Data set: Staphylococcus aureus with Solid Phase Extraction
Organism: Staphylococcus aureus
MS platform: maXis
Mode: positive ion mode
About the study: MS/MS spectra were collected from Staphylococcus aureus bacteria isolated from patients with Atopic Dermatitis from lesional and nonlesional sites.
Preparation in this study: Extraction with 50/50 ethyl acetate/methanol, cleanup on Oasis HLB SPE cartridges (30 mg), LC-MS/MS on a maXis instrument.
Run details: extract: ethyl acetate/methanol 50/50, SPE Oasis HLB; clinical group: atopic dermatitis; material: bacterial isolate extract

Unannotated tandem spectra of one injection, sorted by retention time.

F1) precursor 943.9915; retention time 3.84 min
169.135	17
226.118	19
273.930	17
316.202	14
357.137	17
530.194	16
575.249	17
811.856	29
870.248	14
943.984	100

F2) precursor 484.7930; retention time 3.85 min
86.097	21
132.102	100
279.169	26
297.186	12
298.174	44
342.182	21
345.711	35
397.242	44
473.279	58
474.276	13

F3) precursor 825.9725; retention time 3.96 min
245.936	9
247.874	9
263.897	13
337.897	15
338.207	8
365.954	8
561.935	8
693.949	11
717.399	8
825.967	100

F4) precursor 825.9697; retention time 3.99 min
229.126	7
243.896	11
245.131	7
245.895	20
265.898	11
337.901	8
441.984	7
574.004	8
698.420	7
825.967	100

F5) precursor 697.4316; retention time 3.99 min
163.027	19
198.165	18
225.159	27
228.134	17
245.117	50
322.218	17
463.238	14
473.270	100
474.288	39
697.423	43

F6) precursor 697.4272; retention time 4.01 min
197.128	18
213.019	25
245.040	18
245.120	20
376.218	18
399.231	20
473.277	100
474.272	27
530.705	18
697.425	24

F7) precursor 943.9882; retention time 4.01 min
195.080	24
197.118	18
340.169	20
455.248	32
470.276	19
663.376	19
807.382	18
820.705	23
826.976	22
943.996	100

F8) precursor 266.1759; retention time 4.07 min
186.066	8
191.075	7
207.118	6
266.174	100

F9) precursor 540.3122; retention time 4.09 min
120.080	28
132.104	42
279.167	31
294.181	35
296.192	29
376.238	33
381.216	53
395.268	48
473.271	100
508.278	40

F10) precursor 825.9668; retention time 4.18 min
337.901	10
355.907	17
358.897	14
378.881	11
471.898	11
473.176	9
581.933	12
583.952	10
772.078	11
825.965	100

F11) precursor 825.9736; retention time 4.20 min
184.105	7
299.925	9
473.269	12
547.359	8
583.934	10
622.936	9
708.389	8
730.017	8
772.443	8
825.963	100

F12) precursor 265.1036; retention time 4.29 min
113.063	33
166.087	33
240.913	22
263.168	46
265.101	100

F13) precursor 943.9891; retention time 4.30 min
185.136	6
229.918	7
274.881	8
277.115	6
377.889	7
424.471	8
509.860	7
561.708	6
859.493	7
943.993	100

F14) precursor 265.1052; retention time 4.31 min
166.089	13
238.904	8
249.933	3
265.103	100

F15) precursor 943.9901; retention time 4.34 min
156.055	9
205.101	15
293.113	9
297.210	13
612.820	11
621.282	9
645.717	11
832.388	9
907.865	12
943.988	100

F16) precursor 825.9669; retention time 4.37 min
109.036	10
173.071	7
205.110	8
245.893	9
335.895	7
341.105	7
489.924	6
693.952	14
822.033	6
825.966	100

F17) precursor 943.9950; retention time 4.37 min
173.083	7
281.071	6
420.185	7
467.169	7
543.015	5
548.862	8
625.689	5
687.033	4
865.898	9
943.995	100

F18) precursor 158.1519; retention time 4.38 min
102.090	9
158.154	100

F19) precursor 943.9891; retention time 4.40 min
232.920	6
499.113	8
509.897	8
650.861	5
686.291	5
696.163	5
809.954	5
810.007	6
901.213	5
943.983	100

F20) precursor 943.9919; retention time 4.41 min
285.956	11
343.172	8
368.451	11
408.725	9
486.805	14
498.478	11
503.286	10
754.974	10
789.950	8
943.985	100

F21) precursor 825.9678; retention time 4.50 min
173.992	14
243.896	10
245.891	19
266.881	14
269.935	11
270.994	13
335.898	12
597.948	11
693.944	28
825.963	100

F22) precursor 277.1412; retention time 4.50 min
91.052	28
97.100	24
107.071	19
117.065	25
190.080	23
229.999	10
230.210	11
233.105	19
262.099	17
277.142	100

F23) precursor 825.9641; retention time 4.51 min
143.052	12
357.929	11
364.947	11
402.710	10
471.914	16
498.155	12
559.924	12
581.920	18
693.923	10
825.958	100

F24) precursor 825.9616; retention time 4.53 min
112.935	11
227.930	12
245.893	12
263.095	10
266.882	11
295.894	10
366.941	13
581.931	11
693.948	12
825.966	100

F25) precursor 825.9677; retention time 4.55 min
229.911	11
236.971	14
308.929	11
376.178	12
472.922	11
581.945	18
583.942	12
693.923	17
813.326	14
825.964	100

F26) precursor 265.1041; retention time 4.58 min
181.011	8
247.237	23
265.106	100

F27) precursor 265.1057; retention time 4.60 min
161.138	11
201.082	11
237.110	5
265.104	100

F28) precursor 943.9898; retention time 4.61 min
155.069	23
203.109	12
211.094	9
227.875	8
251.146	10
464.836	9
591.247	7
623.343	10
677.998	8
943.987	100

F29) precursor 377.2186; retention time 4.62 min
159.119	9
237.020	6
287.094	8
337.181	7
355.194	8
356.103	5
358.789	3
375.242	2
377.217	100

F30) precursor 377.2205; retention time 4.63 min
83.030	7
210.118	11
336.068	6
337.193	4
341.129	8
359.139	12
375.207	5
377.221	100

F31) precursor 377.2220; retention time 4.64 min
170.027	9
240.066	6
303.124	9
319.155	11
331.212	8
354.076	5
355.201	8
375.214	8
377.219	100

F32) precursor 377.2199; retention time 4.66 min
198.098	15
242.201	8
251.095	11
257.036	11
265.104	8
297.038	9
375.144	12
375.194	10
377.217	100

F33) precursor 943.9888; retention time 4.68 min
135.115	10
271.123	10
423.329	14
423.374	13
441.371	25
617.395	16
619.967	13
635.415	17
677.968	11
943.980	100

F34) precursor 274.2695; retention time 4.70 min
127.108	2
201.091	3
229.999	8
235.041	10
238.254	4
251.005	10
263.013	8
274.273	100

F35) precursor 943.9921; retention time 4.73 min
155.071	8
177.162	8
271.231	9
309.117	8
441.389	12
511.051	9
600.389	10
617.431	9
818.445	8
943.989	100

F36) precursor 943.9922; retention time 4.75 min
155.068	17
159.059	12
326.151	11
364.053	14
424.358	16
516.942	15
572.705	11
617.395	16
717.077	12
944.000	100

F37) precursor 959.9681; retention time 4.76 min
128.068	19
248.077	19
399.216	19
424.478	27
608.878	25
688.374	21
852.693	17
913.369	19
957.968	53
959.965	100

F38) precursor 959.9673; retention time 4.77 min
159.068	11
237.153	9
250.916	16
428.962	10
514.848	12
537.366	12
547.967	9
606.888	13
940.980	9
959.963	100

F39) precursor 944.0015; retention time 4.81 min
205.100	5
263.069	8
331.007	6
498.820	9
517.171	5
584.659	10
760.342	6
825.976	5
941.427	9
943.992	100

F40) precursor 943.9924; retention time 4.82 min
201.158	6
328.864	10
373.041	15
531.252	8
548.753	6
671.020	8
716.652	8
763.131	9
867.827	7
943.997	100

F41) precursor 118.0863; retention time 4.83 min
117.103	19
118.084	100

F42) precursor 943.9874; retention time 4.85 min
168.075	7
170.047	7
360.894	9
549.188	9
553.295	13
562.969	7
622.038	9
792.003	8
907.294	8
943.983	100

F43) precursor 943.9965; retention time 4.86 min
372.206	8
381.204	9
447.938	12
457.079	12
466.777	9
747.443	11
790.987	14
903.228	9
903.353	7
943.991	100

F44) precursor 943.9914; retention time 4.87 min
431.204	7
455.072	6
472.246	5
480.770	8
602.790	9
623.273	6
726.994	6
837.431	8
903.974	7
943.990	100

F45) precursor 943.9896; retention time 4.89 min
481.240	12
496.153	6
685.051	7
722.336	6
731.307	5
850.859	8
853.514	5
870.568	5
885.945	7
943.998	100

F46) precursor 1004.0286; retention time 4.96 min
107.967	18
145.082	16
173.077	15
214.158	23
245.090	12
316.119	11
438.200	13
504.905	14
589.696	15
943.988	100

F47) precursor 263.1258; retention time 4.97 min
130.086	16
207.124	11
221.115	11
263.128	100

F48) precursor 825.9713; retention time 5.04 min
173.096	9
238.962	8
244.859	7
245.895	11
275.894	8
315.898	7
355.914	8
360.937	7
469.922	9
825.970	100

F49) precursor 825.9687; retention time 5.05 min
208.934	12
245.897	10
259.949	10
262.937	10
263.890	10
264.890	11
469.871	12
471.917	9
532.731	12
825.981	100

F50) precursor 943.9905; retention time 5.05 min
141.053	10
245.949	12
400.925	12
606.880	8
610.077	8
774.714	6
825.255	4
825.596	9
840.313	6
943.998	100

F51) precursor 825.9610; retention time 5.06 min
243.885	12
253.928	9
337.905	11
341.942	9
383.012	10
429.903	10
471.920	9
553.262	10
693.943	11
825.971	100

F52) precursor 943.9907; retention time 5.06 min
187.096	6
191.094	7
383.170	16
410.133	10
516.807	8
614.739	7
615.234	9
774.292	7
868.017	9
943.993	100

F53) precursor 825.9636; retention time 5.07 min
245.891	15
249.189	11
288.007	8
323.970	8
358.885	10
469.922	9
551.993	9
581.957	9
693.956	9
825.961	100

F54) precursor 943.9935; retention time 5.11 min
126.064	7
155.073	6
221.190	8
311.024	8
382.846	5
390.201	8
487.759	7
559.293	8
736.957	5
943.993	100

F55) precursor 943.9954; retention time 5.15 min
327.152	5
478.289	10
497.134	7
561.064	8
690.011	4
691.220	5
704.035	6
785.889	10
882.975	4
943.985	100

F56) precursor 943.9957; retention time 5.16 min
231.096	13
279.000	9
283.026	12
363.161	12
486.007	9
608.970	9
690.392	9
768.316	19
779.218	12
943.990	100

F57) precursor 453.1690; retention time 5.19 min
397.162	7
411.073	5
451.090	7
453.165	100

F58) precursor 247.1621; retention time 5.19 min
124.087	100
157.081	4
201.910	6
247.164	70

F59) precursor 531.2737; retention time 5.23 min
111.033	18
119.085	100
120.088	23
133.043	12
133.061	12
145.103	19
235.136	13
308.129	9
469.090	9
531.270	35

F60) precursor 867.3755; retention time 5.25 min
402.917	6
416.880	4
439.215	5
453.119	18
453.167	100
454.164	20
455.163	17
456.182	5
613.266	5
786.049	5

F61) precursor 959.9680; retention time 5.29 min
177.048	13
270.123	19
344.917	13
346.105	19
357.911	21
857.009	17
899.030	19
957.966	15
958.021	22
959.972	100

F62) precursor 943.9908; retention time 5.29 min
166.984	19
453.141	26
521.193	10
630.900	10
667.693	11
753.019	5
882.904	12
933.156	11
940.164	12
943.994	100

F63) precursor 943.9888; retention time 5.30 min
289.059	14
365.144	15
371.791	13
518.771	10
526.710	20
644.361	13
654.999	9
766.914	14
772.939	11
943.988	100

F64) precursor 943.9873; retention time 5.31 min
164.929	6
185.042	12
267.108	17
278.993	8
479.076	7
574.751	9
603.267	9
798.965	8
913.957	7
943.991	100

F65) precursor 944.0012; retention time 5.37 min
207.130	11
215.121	7
522.288	16
563.023	13
591.110	6
656.377	13
665.822	9
775.901	5
887.400	9
943.996	100

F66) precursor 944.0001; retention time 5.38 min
413.039	7
444.976	11
504.937	7
510.876	8
768.010	7
771.394	6
783.835	6
881.992	10
921.057	8
943.997	100

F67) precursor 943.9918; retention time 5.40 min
204.932	7
311.145	6
342.879	9
473.075	3
482.334	5
601.924	6
761.075	4
787.380	5
943.981	100

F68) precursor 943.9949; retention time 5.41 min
155.071	12
258.959	6
291.091	12
545.955	10
626.367	12
772.149	12
814.013	11
903.939	8
933.672	6
943.988	100

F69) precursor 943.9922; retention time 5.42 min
214.889	16
255.925	15
307.098	13
371.211	13
424.933	15
715.781	14
728.936	11
814.960	10
890.907	15
943.995	100

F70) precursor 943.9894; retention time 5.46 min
174.993	11
300.154	9
375.150	9
395.281	7
415.778	9
524.481	8
600.953	7
756.027	11
789.986	13
943.993	100

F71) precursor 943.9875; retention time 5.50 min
255.984	8
361.185	12
370.742	9
386.281	11
714.817	6
742.218	7
785.770	11
844.796	5
846.934	9
943.985	100

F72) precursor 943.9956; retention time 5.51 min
205.108	7
265.983	14
295.153	9
345.130	6
577.038	13
592.813	9
685.340	14
722.051	8
926.046	7
943.993	100

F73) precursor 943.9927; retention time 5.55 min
373.133	10
420.179	8
491.146	9
588.990	8
608.801	8
610.997	7
676.226	9
694.613	8
899.029	9
943.984	100

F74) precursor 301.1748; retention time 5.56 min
129.046	7
157.105	7
259.987	9
276.254	7
283.155	10
283.224	6
295.901	4
301.176	100

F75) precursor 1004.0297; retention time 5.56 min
323.148	13
357.140	14
402.197	11
429.134	11
477.162	14
477.989	19
513.073	25
943.982	100
944.624	10
945.012	19

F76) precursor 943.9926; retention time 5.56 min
348.872	11
410.167	8
410.800	6
587.140	11
597.231	6
682.159	7
699.953	6
747.224	5
856.961	7
943.993	100

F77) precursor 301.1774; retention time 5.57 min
211.211	13
242.108	4
258.261	15
261.117	10
276.012	17
283.291	17
297.931	9
299.143	18
299.182	16
301.181	100

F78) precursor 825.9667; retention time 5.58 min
183.003	20
245.896	21
263.899	16
269.045	17
449.910	21
467.905	16
469.935	22
470.947	16
475.144	16
825.974	100

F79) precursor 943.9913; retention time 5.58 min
279.166	12
290.892	15
338.213	12
351.172	14
413.271	12
439.077	15
568.031	13
669.052	10
808.010	10
943.991	100

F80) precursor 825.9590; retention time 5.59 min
160.186	8
217.089	8
236.962	8
294.997	10
358.895	9
377.910	10
539.921	8
600.989	11
693.956	10
825.962	100

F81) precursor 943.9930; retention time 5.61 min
313.181	17
322.927	11
473.275	11
515.216	9
562.784	13
591.189	7
600.586	7
670.844	10
943.990	100

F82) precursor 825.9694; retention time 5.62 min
236.967	24
245.890	37
247.889	19
284.885	19
465.930	19
515.224	21
581.929	36
693.967	24
823.017	22
825.968	100

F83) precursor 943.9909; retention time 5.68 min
211.092	10
356.020	14
378.259	8
522.177	13
644.661	9
657.261	7
902.083	5
941.320	8
943.985	100

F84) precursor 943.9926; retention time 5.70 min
284.842	8
441.281	9
517.070	6
674.365	5
721.179	8
808.296	9
825.955	10
849.042	17
884.007	7
943.992	100

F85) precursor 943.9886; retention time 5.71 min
192.930	12
195.090	11
242.886	8
279.066	12
286.976	10
462.948	11
739.515	12
899.018	10
939.085	14
943.994	100

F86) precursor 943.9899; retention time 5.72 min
364.800	4
415.101	4
422.858	8
511.887	5
866.057	5
879.019	4
883.052	7
906.156	5
939.456	4
943.987	100

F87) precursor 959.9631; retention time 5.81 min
268.923	24
271.045	16
299.154	21
323.702	20
449.138	16
454.910	15
474.797	15
896.885	20
897.056	20
959.963	100

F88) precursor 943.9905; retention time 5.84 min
205.114	18
224.151	17
280.105	14
614.324	23
724.952	8
726.878	15
777.005	9
939.942	19
940.962	9
944.002	100

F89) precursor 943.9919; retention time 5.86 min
80.944	11
198.096	10
435.220	7
500.885	9
522.998	9
715.445	6
785.012	7
819.962	8
823.042	10
944.004	100

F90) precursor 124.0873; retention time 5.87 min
123.081	30
123.704	5
124.061	29
124.088	100

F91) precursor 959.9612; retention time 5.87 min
199.177	25
323.987	19
438.192	13
474.300	20
602.645	15
657.966	20
691.980	17
957.842	15
958.032	15
959.975	100

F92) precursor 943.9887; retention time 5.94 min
315.191	15
320.890	12
363.194	15
392.736	10
507.240	10
580.041	11
685.503	10
760.737	9
880.991	8
943.989	100

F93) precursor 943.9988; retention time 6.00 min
288.136	14
421.239	18
486.806	15
515.831	21
637.998	13
783.835	16
881.250	15
925.411	26
943.997	100

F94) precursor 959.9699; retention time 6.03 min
384.070	10
389.183	15
671.939	8
685.939	8
689.041	11
898.320	8
940.985	8
956.541	9
958.027	14
959.958	100

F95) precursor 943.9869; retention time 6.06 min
133.967	13
305.840	15
367.184	6
387.196	9
394.886	17
741.065	11
811.359	5
926.972	6
943.986	100

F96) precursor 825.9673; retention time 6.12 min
260.901	14
319.925	16
337.893	22
339.169	16
341.137	19
446.173	18
492.686	16
581.911	24
762.596	14
825.961	100

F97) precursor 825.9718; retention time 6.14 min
161.029	8
215.126	9
245.889	7
263.904	16
282.897	8
335.894	7
358.871	7
657.049	8
693.925	11
825.960	100

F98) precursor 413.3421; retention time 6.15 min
84.079	15
119.085	22
158.965	10
308.287	11
309.306	11
325.329	12
371.326	15
395.326	32
411.210	10
413.338	100

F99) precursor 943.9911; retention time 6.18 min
162.010	6
267.122	5
326.200	7
522.101	4
597.921	3
702.753	4
805.765	9
885.135	5
941.563	4
943.992	100

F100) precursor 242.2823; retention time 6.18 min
241.221	8
242.283	100

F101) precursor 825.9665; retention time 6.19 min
244.078	13
244.126	14
263.903	18
357.913	16
410.252	11
581.927	23
583.947	15
693.732	12
693.942	15
825.967	100

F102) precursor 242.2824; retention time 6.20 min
158.945	12
242.282	100

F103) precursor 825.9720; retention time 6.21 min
155.003	14
241.890	14
302.855	14
357.903	19
360.880	14
577.850	17
581.936	14
693.984	16
695.931	33
825.976	100

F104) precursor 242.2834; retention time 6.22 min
178.998	11
242.286	100

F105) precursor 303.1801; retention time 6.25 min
137.097	16
153.002	23
155.028	28
259.028	27
303.181	100

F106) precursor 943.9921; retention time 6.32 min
350.875	12
524.475	14
545.838	12
802.237	9
885.866	5
911.024	10
940.034	7
943.995	100

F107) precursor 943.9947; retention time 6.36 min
211.920	23
314.786	19
390.151	13
426.001	14
475.182	14
538.883	23
544.114	15
624.827	13
767.518	27
944.006	100

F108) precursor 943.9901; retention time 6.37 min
233.106	8
268.948	9
283.040	12
519.296	13
524.502	8
537.495	9
587.097	8
609.099	8
940.614	6
944.003	100

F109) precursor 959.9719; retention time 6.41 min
368.860	25
422.021	17
475.865	14
518.738	16
670.928	12
706.899	13
826.977	18
893.830	13
957.982	42
959.964	100

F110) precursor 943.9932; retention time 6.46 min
537.486	8
541.761	5
653.129	6
664.722	5
744.589	7
778.258	5
899.040	7
940.130	7
943.982	100

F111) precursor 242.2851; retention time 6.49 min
242.183	8
242.277	100

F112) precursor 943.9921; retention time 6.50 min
217.081	13
408.087	17
671.954	8
885.196	9
943.987	100

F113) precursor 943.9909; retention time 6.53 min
345.235	11
351.029	18
470.776	9
485.133	7
550.235	9
745.910	11
814.223	9
817.002	9
903.051	11
943.990	100

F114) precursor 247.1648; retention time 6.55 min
124.087	100
158.975	14
165.117	20
206.077	13
206.131	11

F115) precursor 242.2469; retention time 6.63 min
177.975	4
242.246	100

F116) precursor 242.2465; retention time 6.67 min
230.950	18
242.248	100

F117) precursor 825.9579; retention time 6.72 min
138.914	13
245.902	16
263.908	15
301.170	15
315.908	13
323.243	17
353.905	13
357.916	13
558.800	17
825.969	100

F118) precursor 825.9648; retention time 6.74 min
229.122	27
261.906	15
266.884	20
317.057	14
337.903	22
353.908	14
406.017	15
417.826	22
693.939	15
825.953	100
